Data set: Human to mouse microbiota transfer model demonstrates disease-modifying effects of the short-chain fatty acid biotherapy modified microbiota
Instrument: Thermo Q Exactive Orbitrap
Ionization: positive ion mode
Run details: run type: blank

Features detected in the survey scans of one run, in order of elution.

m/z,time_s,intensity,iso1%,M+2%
212.033,748,3.2e5,-,-
360.182,748,1.3e5,-,-
193.111,749,2.6e5,-,-
464.335,749,2.1e5,-,-
184.145,749,1.2e5,-,-
342.135,749,1.2e5,-,-
182.103,749,1.1e5,-,-
332.869,749,1.1e5,-,-
270.895,749,1.0e5,-,-
313.176,749,9.8e4,-,-
166.975,750,2.7e5,-,-
979.767,750,1.2e5,-,-
262.144,750,1.0e5,-,-
257.100,750,1.0e5,-,-
113.071,750,9.6e4,-,-
142.123,751,1.0e5,-,-
128.944,752,3.5e5,-,-
340.192,752,1.8e5,-,-
464.843,752,1.8e5,-,-
168.069,752,1.3e5,-,-
358.896,752,1.2e5,-,-
124.004,752,1.2e5,-,-
225.132,753,3.2e5,-,-
212.112,753,2.5e5,-,-
352.755,753,1.3e5,-,-
294.874,753,1.2e5,-,-
373.258,753,1.2e5,-,-
288.108,753,1.1e5,-,-
1052.759,754,2.2e5,-,-
663.849,754,2.1e5,-,-
128.992,754,1.4e5,-,-
129.066,754,1.4e5,-,-
698.792,754,1.3e5,-,-
111.044,754,1.1e5,-,-
348.257,754,1.1e5,-,-
94.045,754,1.0e5,-,-
139.119,754,9.5e4,-,-
286.214,754,8.8e4,-,-
245.186,755,3.3e5,-,-
322.108,755,2.4e5,-,-
